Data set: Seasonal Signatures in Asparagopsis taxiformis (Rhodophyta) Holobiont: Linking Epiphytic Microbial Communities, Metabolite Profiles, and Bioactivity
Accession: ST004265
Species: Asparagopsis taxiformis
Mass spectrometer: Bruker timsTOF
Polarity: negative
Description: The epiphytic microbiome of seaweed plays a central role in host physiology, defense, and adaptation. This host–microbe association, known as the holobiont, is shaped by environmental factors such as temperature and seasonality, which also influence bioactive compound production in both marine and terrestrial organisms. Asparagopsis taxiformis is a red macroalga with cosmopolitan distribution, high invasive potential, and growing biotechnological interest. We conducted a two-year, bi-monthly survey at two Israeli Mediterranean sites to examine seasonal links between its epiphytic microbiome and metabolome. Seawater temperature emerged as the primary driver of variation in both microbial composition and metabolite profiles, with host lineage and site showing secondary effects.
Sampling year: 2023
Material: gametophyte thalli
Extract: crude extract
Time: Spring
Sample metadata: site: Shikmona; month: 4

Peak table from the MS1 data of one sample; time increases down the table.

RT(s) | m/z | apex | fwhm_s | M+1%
349 | 417.1307 | 3.9e3 | 6 | -
350 | 328.8801 | 1.7e3 | 20 | -
350 | 118.9114 | 1.7e3 | 25 | -
350 | 164.8991 | 1.3e3 | 14 | -
351 | 282.8746 | 1.7e3 | 4 | -
351 | 624.6494 | 1.3e3 | 7 | -
352 | 698.4970 | 1.6e3 | 7 | -
352 | 144.9650 | 1.5e3 | 38 | -
352 | 626.6475 | 1.5e3 | 7 | -
352 | 696.4989 | 1.2e3 | 5 | -
353 | 468.6577 | 3.6e3 | 9 | -
353 | 466.6598 | 2.6e3 | 8 | -
353 | 470.6559 | 2.5e3 | 8 | -
353 | 562.7009 | 2.1e3 | 8 | -
354 | 560.7032 | 1.3e3 | 4 | -
355 | 400.8683 | 2.4e3 | 143 | -
355 | 204.9134 | 1.8e3 | 115 | -
356 | 334.8966 | 4.2e3 | 88 | -
356 | 580.5935 | 3.7e3 | 5 | -
356 | 578.5946 | 3.6e3 | 7 | -
356 | 582.5908 | 2.3e3 | 4 | -
356 | 576.5970 | 2.2e3 | 4 | -
356 | 373.6763 | 1.5e3 | 56 | -
356 | 514.6466 | 1.5e3 | 4 | -
357 | 294.9041 | 3.8e3 | 87 | -
357 | 516.6441 | 1.6e3 | 4 | -
359 | 248.0806 | 2.9e3 | 11 | -
360 | 576.0372 | 3.8e3 | 7 | -
360 | 167.1079 | 2.8e3 | 4 | -
360 | 497.1674 | 2.0e3 | 10 | -
361 | 335.2232 | 2.5e3 | 12 | -
362 | 255.1604 | 3.6e3 | 10 | -
362 | 370.7742 | 1.6e3 | 4 | -
362 | 230.8716 | 1.2e3 | 15 | -
363 | 171.1391 | 4.0e3 | 8 | -
363 | 608.5889 | 2.7e3 | 5 | -
363 | 138.9404 | 1.8e3 | 7 | -
363 | 372.7717 | 1.6e3 | 4 | -
365 | 606.5905 | 2.5e3 | 5 | -
366 | 364.7224 | 4.0e3 | 5 | -
366 | 622.6614 | 3.9e3 | 5 | -
366 | 532.5486 | 3.9e3 | 6 | -
366 | 140.9783 | 2.6e3 | 130 | -
366 | 458.8313 | 2.0e3 | 6 | -
366 | 162.9601 | 1.9e3 | 107 | -
368 | 372.7134 | 3.0e3 | 62 | -
368 | 218.9313 | 2.9e3 | 7 | -
368 | 209.1549 | 1.6e3 | 7 | -
368 | 253.0932 | 1.5e3 | 5 | -
369 | 211.1702 | 3.7e3 | 6 | -
369 | 732.9395 | 1.6e3 | 6 | -
370 | 412.6673 | 2.8e3 | 6 | -
370 | 299.1630 | 2.5e3 | 5 | -
370 | 499.2208 | 2.4e3 | 5 | -
373 | 458.6731 | 2.4e3 | 5 | -
375 | 322.7393 | 4.2e3 | 6 | -
375 | 460.6705 | 2.9e3 | 6 | -
375 | 118.9114 | 1.4e3 | 18 | -
376 | 644.4652 | 2.0e3 | 6 | -
376 | 620.4889 | 1.7e3 | 5 | -
376 | 312.8229 | 1.5e3 | 92 | -
377 | 640.4689 | 4.2e3 | 10 | -
377 | 352.2132 | 4.0e3 | 6 | -
377 | 197.1187 | 3.9e3 | 6 | -
377 | 642.4665 | 3.8e3 | 7 | -
377 | 638.4716 | 2.9e3 | 8 | -
377 | 399.1200 | 2.2e3 | 6 | -
377 | 720.3958 | 1.9e3 | 5 | -
377 | 254.7497 | 1.5e3 | 10 | -
378 | 250.7539 | 4.2e3 | 17 | -
379 | 698.5752 | 3.8e3 | 5 | -
379 | 696.5767 | 3.1e3 | 5 | -
380 | 708.5184 | 2.7e3 | 4 | -
380 | 716.5104 | 2.2e3 | 4 | -
380 | 522.5503 | 2.0e3 | 4 | -
381 | 697.1759 | 1.8e3 | 5 | -
382 | 248.8148 | 1.8e3 | 43 | -
383 | 604.4654 | 4.0e3 | 6 | -
383 | 610.4594 | 2.2e3 | 6 | -
383 | 602.4679 | 1.5e3 | 4 | -
385 | 742.5233 | 3.3e3 | 7 | -
385 | 744.5226 | 3.0e3 | 6 | -
385 | 740.5261 | 2.5e3 | 7 | -
385 | 226.8327 | 1.4e3 | 7 | -
389 | 276.7994 | 3.5e3 | 68 | -
389 | 670.9569 | 1.6e3 | 11 | -
390 | 435.1771 | 2.7e3 | 8 | -
392 | 762.5046 | 3.0e3 | 8 | -
392 | 764.5029 | 2.8e3 | 8 | -
392 | 760.5076 | 2.6e3 | 6 | -
392 | 669.3163 | 2.5e3 | 4 | -
392 | 522.7441 | 2.3e3 | 8 | -
392 | 429.1296 | 1.9e3 | 4 | -
392 | 218.9298 | 1.8e3 | 8 | -
392 | 206.8312 | 1.7e3 | 32 | -
393 | 144.9649 | 1.3e3 | 39 | -
393 | 362.9098 | 1.1e3 | 7 | -
394 | 416.8493 | 2.5e3 | 6 | -
394 | 284.7417 | 2.1e3 | 72 | -
394 | 271.2280 | 1.7e3 | 8 | -
394 | 120.9093 | 1.3e3 | 15 | -
396 | 668.9584 | 1.5e3 | 15 | -
398 | 434.6914 | 4.1e3 | 8 | -
398 | 294.7622 | 3.6e3 | 45 | -
398 | 611.2089 | 3.0e3 | 7 | -
398 | 290.7667 | 1.5e3 | 22 | -
399 | 115.0401 | 3.9e3 | 7 | -
399 | 465.0919 | 3.3e3 | 9 | -
399 | 467.0899 | 2.5e3 | 11 | -
399 | 589.0319 | 1.9e3 | 17 | -
399 | 296.7595 | 1.8e3 | 17 | -
399 | 208.8291 | 1.6e3 | 40 | -
401 | 292.7645 | 3.3e3 | 45 | -
401 | 350.2338 | 2.6e3 | 7 | -
401 | 336.8129 | 2.6e3 | 5 | -
401 | 513.0776 | 2.5e3 | 8 | -
401 | 416.6629 | 2.0e3 | 42 | -
401 | 455.2410 | 1.7e3 | 6 | -
401 | 422.6571 | 1.7e3 | 35 | -
402 | 218.8311 | 4.1e3 | 8 | -
402 | 214.8350 | 3.6e3 | 11 | -
402 | 367.2159 | 3.0e3 | 7 | -
402 | 334.8155 | 2.9e3 | 7 | -
402 | 238.7538 | 2.8e3 | 9 | -
402 | 253.0934 | 1.5e3 | 5 | -
403 | 716.4637 | 3.1e3 | 5 | -
403 | 240.7516 | 3.0e3 | 8 | -
404 | 601.2685 | 2.5e3 | 5 | -
404 | 250.8126 | 1.3e3 | 18 | -
405 | 760.4139 | 3.7e3 | 5 | -
405 | 762.4117 | 3.3e3 | 5 | -
405 | 598.2406 | 2.6e3 | 6 | -
405 | 889.4088 | 2.6e3 | 5 | -
405 | 758.4140 | 2.0e3 | 4 | -
405 | 653.1953 | 1.8e3 | 4 | -
406 | 468.7337 | 2.7e3 | 5 | -
406 | 263.1331 | 1.8e3 | 5 | -
406 | 365.1646 | 1.7e3 | 8 | -
407 | 269.2128 | 3.9e3 | 8 | -
407 | 711.1922 | 2.2e3 | 4 | -
407 | 288.7377 | 2.2e3 | 61 | -
407 | 466.7362 | 2.1e3 | 4 | -
407 | 312.9147 | 1.4e3 | 16 | -
407 | 335.2231 | 1.3e3 | 5 | -
408 | 286.7399 | 4.2e3 | 62 | -
410 | 395.2438 | 4.1e3 | 5 | -
410 | 429.2971 | 2.4e3 | 5 | -
410 | 138.8753 | 1.4e3 | 16 | -
411 | 256.8456 | 4.2e3 | 11 | -
411 | 211.1343 | 3.2e3 | 6 | -
411 | 162.9599 | 1.5e3 | 15 | -
411 | 400.8680 | 1.2e3 | 15 | -
412 | 541.2693 | 4.0e3 | 5 | -
412 | 206.8316 | 1.3e3 | 9 | -
413 | 365.1752 | 3.6e3 | 11 | -
413 | 471.1412 | 1.9e3 | 8 | -
413 | 704.9183 | 1.8e3 | 12 | -
414 | 271.1400 | 3.8e3 | 7 | -
414 | 563.2687 | 2.3e3 | 6 | -
414 | 332.7277 | 1.8e3 | 11 | -
414 | 449.1587 | 1.8e3 | 6 | -
415 | 284.8405 | 4.1e3 | 7 | -
415 | 334.7259 | 2.1e3 | 8 | -
415 | 633.1973 | 1.8e3 | 7 | -
415 | 635.1935 | 1.7e3 | 9 | -
417 | 571.2880 | 3.7e3 | 8 | -
417 | 342.2650 | 2.8e3 | 6 | -
417 | 114.9340 | 1.3e3 | 17 | -
418 | 466.6476 | 1.5e3 | 10 | -
419 | 503.2394 | 4.0e3 | 9 | -
419 | 318.2187 | 1.8e3 | 5 | -
420 | 750.9045 | 3.3e3 | 14 | -
420 | 763.1406 | 2.2e3 | 13 | -
422 | 392.2479 | 4.1e3 | 9 | -
422 | 274.1812 | 2.3e3 | 7 | -
422 | 349.0582 | 1.8e3 | 6 | -
425 | 655.2100 | 2.9e3 | 5 | -
425 | 613.2436 | 2.3e3 | 9 | -
425 | 593.2382 | 1.6e3 | 7 | -
426 | 526.3155 | 3.3e3 | 5 | -
426 | 659.2691 | 2.6e3 | 11 | -
426 | 144.9647 | 1.4e3 | 20 | -
427 | 659.1917 | 2.7e3 | 9 | -
427 | 657.1966 | 2.7e3 | 9 | -
431 | 620.4880 | 3.4e3 | 5 | -
431 | 378.7468 | 3.3e3 | 5 | -
431 | 380.7450 | 3.0e3 | 5 | -
431 | 397.2265 | 2.8e3 | 5 | -
431 | 288.2264 | 2.8e3 | 49 | -
431 | 450.2626 | 2.1e3 | 8 | -
432 | 581.3005 | 2.5e3 | 7 | -
432 | 409.2360 | 2.5e3 | 9 | -
432 | 285.1558 | 2.1e3 | 7 | -
432 | 714.9285 | 1.6e3 | 12 | -
434 | 235.1341 | 1.8e3 | 5 | -
434 | 250.7537 | 1.3e3 | 7 | -
435 | 531.3177 | 2.6e3 | 6 | -
437 | 228.8132 | 1.9e3 | 20 | -
437 | 334.8969 | 1.5e3 | 13 | -
438 | 353.2159 | 2.3e3 | 11 | -
439 | 660.9556 | 3.9e3 | 6 | -
439 | 499.3195 | 3.9e3 | 9 | -
439 | 654.9632 | 2.3e3 | 8 | -
439 | 128.9329 | 1.7e3 | 19 | -
439 | 184.8230 | 1.4e3 | 8 | -
439 | 138.8751 | 1.1e3 | 7 | -
440 | 383.2441 | 2.9e3 | 10 | -
440 | 182.8250 | 2.0e3 | 20 | -
440 | 299.2595 | 1.6e3 | 7 | -
441 | 458.7189 | 3.0e3 | 9 | -
441 | 516.7245 | 2.4e3 | 10 | -
441 | 230.8111 | 1.7e3 | 26 | -
441 | 561.0100 | 1.2e3 | 6 | -
442 | 460.7164 | 3.3e3 | 10 | -
442 | 518.7216 | 2.6e3 | 10 | -
442 | 462.7142 | 2.3e3 | 10 | -
442 | 413.3388 | 2.1e3 | 5 | -
442 | 615.2573 | 2.0e3 | 9 | -
442 | 520.7195 | 2.0e3 | 13 | -
444 | 599.3202 | 3.8e3 | 5 | -
444 | 613.2593 | 2.2e3 | 9 | -
444 | 493.3021 | 2.1e3 | 5 | -
445 | 500.2777 | 2.1e3 | 6 | -
445 | 294.9043 | 1.8e3 | 20 | -
445 | 140.9782 | 1.7e3 | 21 | -
445 | 469.2828 | 1.4e3 | 15 | -
447 | 524.3007 | 3.4e3 | 9 | -
447 | 227.2018 | 1.8e3 | 9 | -
448 | 653.3024 | 3.0e3 | 6 | -
448 | 602.3466 | 2.9e3 | 11 | -
448 | 608.9964 | 1.7e3 | 10 | -
451 | 541.0759 | 3.8e3 | 6 | -
451 | 735.3776 | 3.4e3 | 10 | -
451 | 781.2879 | 3.2e3 | 6 | -
451 | 457.7411 | 3.0e3 | 12 | -
451 | 735.3006 | 2.8e3 | 5 | -
451 | 545.0704 | 2.6e3 | 11 | -
451 | 737.3340 | 2.1e3 | 11 | -
451 | 671.1626 | 2.0e3 | 8 | -
452 | 537.3077 | 1.5e3 | 7 | -
452 | 661.2450 | 1.3e3 | 5 | -
452 | 140.9377 | 1.2e3 | 19 | -
452 | 785.1242 | 1.1e3 | 5 | -
457 | 409.2699 | 3.5e3 | 9 | -
457 | 474.2602 | 2.1e3 | 4 | -
457 | 367.1630 | 1.0e3 | 4 | -
458 | 297.2433 | 4.0e3 | 14 | -
458 | 381.2323 | 3.3e3 | 5 | -
458 | 489.3066 | 2.4e3 | 7 | -
458 | 549.3280 | 1.9e3 | 7 | -
460 | 679.3900 | 2.8e3 | 6 | -
460 | 182.8249 | 1.8e3 | 31 | -
460 | 294.9033 | 1.2e3 | 7 | -
461 | 417.2102 | 2.2e3 | 9 | -
461 | 636.2160 | 1.7e3 | 7 | -
461 | 228.8132 | 1.2e3 | 15 | -
463 | 409.2360 | 3.9e3 | 9 | -
463 | 556.3255 | 3.6e3 | 10 | -
463 | 540.3300 | 3.2e3 | 7 | -
463 | 466.2937 | 2.1e3 | 15 | -
463 | 230.8110 | 1.4e3 | 12 | -
464 | 768.8711 | 3.4e3 | 7 | -
464 | 662.1510 | 1.7e3 | 6 | -
465 | 321.2105 | 3.9e3 | 5 | -
467 | 609.0138 | 2.4e3 | 11 | -
468 | 357.2543 | 2.1e3 | 6 | -
468 | 738.2837 | 1.5e3 | 5 | -
468 | 746.9540 | 1.3e3 | 7 | -
469 | 263.1653 | 3.0e3 | 5 | -
469 | 299.2592 | 2.3e3 | 6 | -
469 | 782.9301 | 1.5e3 | 9 | -
469 | 471.7554 | 1.5e3 | 9 | -
469 | 759.1998 | 1.5e3 | 7 | -
469 | 764.2195 | 1.4e3 | 10 | -
470 | 699.1803 | 1.4e3 | 8 | -
472 | 582.3423 | 2.1e3 | 6 | -
472 | 184.8635 | 1.9e3 | 14 | -
472 | 607.0803 | 1.6e3 | 9 | -
472 | 609.0777 | 1.4e3 | 8 | -
472 | 170.8449 | 1.3e3 | 9 | -
473 | 698.9292 | 4.2e3 | 6 | -
473 | 539.2676 | 2.6e3 | 9 | -
476 | 140.9379 | 1.3e3 | 12 | -
480 | 447.2752 | 3.9e3 | 5 | -
480 | 367.1633 | 1.3e3 | 13 | -
483 | 625.0732 | 3.4e3 | 6 | -
483 | 504.3097 | 1.9e3 | 9 | -
483 | 170.8453 | 1.3e3 | 12 | -
483 | 429.2478 | 1.2e3 | 13 | -
485 | 461.3128 | 3.0e3 | 6 | -
485 | 383.1752 | 1.3e3 | 11 | -
486 | 250.1454 | 3.8e3 | 5 | -
486 | 595.3082 | 2.0e3 | 5 | -
488 | 253.0934 | 3.8e3 | 7 | -
488 | 549.2812 | 2.7e3 | 8 | -
488 | 485.7726 | 2.2e3 | 12 | -
488 | 118.9268 | 1.1e3 | 14 | -
489 | 485.0776 | 1.9e3 | 5 | -
489 | 174.8412 | 1.2e3 | 27 | -
490 | 461.3302 | 2.7e3 | 6 | -
491 | 514.3310 | 2.1e3 | 5 | -
492 | 624.4982 | 2.1e3 | 5 | -
495 | 188.9055 | 1.5e3 | 12 | -
496 | 639.0244 | 1.6e3 | 17 | -
497 | 553.3155 | 2.3e3 | 13 | -
497 | 221.1549 | 1.3e3 | 6 | -
499 | 449.3305 | 3.9e3 | 7 | -
499 | 511.3270 | 2.0e3 | 21 | -
499 | 170.8451 | 1.5e3 | 24 | -
499 | 140.9380 | 1.4e3 | 10 | -
501 | 529.2761 | 2.7e3 | 5 | -
501 | 345.2833 | 1.6e3 | 23 | -
503 | 506.3257 | 3.8e3 | 13 | -
503 | 443.1417 | 2.3e3 | 50 | -
503 | 429.2476 | 1.9e3 | 52 | -
504 | 539.3105 | 1.7e3 | 8 | -
505 | 499.7881 | 2.1e3 | 9 | -
505 | 126.9360 | 2.0e3 | 155 | -
505 | 549.2947 | 1.1e3 | 10 | -
506 | 229.1599 | 4.2e3 | 7 | -
506 | 475.3465 | 3.9e3 | 7 | -
506 | 582.3776 | 3.9e3 | 7 | -
508 | 676.9239 | 2.1e3 | 5 | -
508 | 128.9330 | 1.6e3 | 7 | -
511 | 414.9061 | 4.0e3 | 7 | -
511 | 531.2919 | 3.6e3 | 5 | -
511 | 844.8469 | 1.7e3 | 12 | -
512 | 343.2678 | 2.2e3 | 65 | -
512 | 754.9081 | 2.1e3 | 20 | -
512 | 752.9106 | 1.8e3 | 8 | -
513 | 507.3721 | 3.5e3 | 5 | -
513 | 846.8444 | 2.0e3 | 16 | -
513 | 718.9326 | 2.0e3 | 31 | -
513 | 624.9655 | 1.6e3 | 14 | -
514 | 433.3321 | 3.9e3 | 5 | -
514 | 331.0567 | 2.2e3 | 5 | -
514 | 716.9352 | 1.5e3 | 15 | -
516 | 525.3427 | 3.8e3 | 30 | -
516 | 543.2920 | 3.2e3 | 4 | -
517 | 270.2529 | 1.1e3 | 7 | -
519 | 272.2317 | 2.1e3 | 67 | -
519 | 585.8607 | 1.5e3 | 7 | -
520 | 800.8972 | 3.9e3 | 19 | -
520 | 892.8332 | 2.2e3 | 17 | -
520 | 766.9188 | 1.7e3 | 16 | -
521 | 764.9208 | 3.9e3 | 20 | -
521 | 802.8950 | 2.6e3 | 17 | -
521 | 513.8031 | 2.0e3 | 10 | -
521 | 236.1051 | 1.5e3 | 9 | -
523 | 871.4886 | 2.2e3 | 14 | -
523 | 526.3466 | 2.0e3 | 19 | -
523 | 579.3600 | 1.5e3 | 5 | -
524 | 395.2438 | 4.1e3 | 5 | -
525 | 297.2435 | 1.6e3 | 24 | -
526 | 334.3115 | 3.4e3 | 6 | -
526 | 543.2916 | 2.1e3 | 6 | -
526 | 365.2184 | 1.9e3 | 34 | -
526 | 270.2518 | 1.5e3 | 6 | -
528 | 341.2699 | 3.5e3 | 6 | -
528 | 568.3977 | 2.3e3 | 6 | -
528 | 481.3297 | 2.1e3 | 6 | -
529 | 467.3194 | 4.1e3 | 6 | -
529 | 534.3793 | 1.9e3 | 10 | -
531 | 350.3065 | 3.7e3 | 15 | -
531 | 489.1893 | 1.9e3 | 82 | -
531 | 403.2883 | 1.4e3 | 10 | -
531 | 368.3169 | 1.3e3 | 7 | -
535 | 236.1057 | 1.4e3 | 10 | -
537 | 337.2365 | 4.0e3 | 7 | -
537 | 295.2256 | 3.8e3 | 7 | -
537 | 728.9437 | 2.9e3 | 11 | -
537 | 937.4183 | 2.7e3 | 18 | 51
537 | 935.4162 | 2.7e3 | 18 | -
537 | 621.4052 | 2.0e3 | 7 | -
537 | 495.3191 | 1.6e3 | 7 | -
538 | 663.5042 | 3.9e3 | 7 | -
538 | 345.0722 | 3.8e3 | 8 | -
540 | 889.4187 | 3.0e3 | 7 | -
540 | 887.4188 | 2.3e3 | 7 | -
540 | 355.3222 | 2.1e3 | 8 | -
540 | 527.8198 | 1.9e3 | 11 | -
540 | 425.1848 | 1.5e3 | 23 | -
540 | 447.2375 | 1.4e3 | 26 | -
542 | 467.2319 | 4.2e3 | 61 | 40
542 | 367.3579 | 2.3e3 | 37 | -
543 | 761.4508 | 3.8e3 | 8 | -
543 | 411.1695 | 2.5e3 | 114 | -
543 | 487.1916 | 1.9e3 | 79 | -
545 | 602.4456 | 3.9e3 | 7 | -
545 | 811.4659 | 2.1e3 | 10 | -
546 | 947.3227 | 2.9e3 | 10 | 54
546 | 188.9053 | 1.3e3 | 10 | -
548 | 446.2415 | 3.9e3 | 55 | -
548 | 242.7903 | 2.4e3 | 115 | -
550 | 357.0720 | 3.2e3 | 21 | -
550 | 656.9900 | 2.7e3 | 16 | -
550 | 612.2710 | 2.4e3 | 16 | -
550 | 755.6396 | 2.3e3 | 7 | -
550 | 240.7924 | 1.8e3 | 101 | -
550 | 405.0366 | 1.8e3 | 33 | -
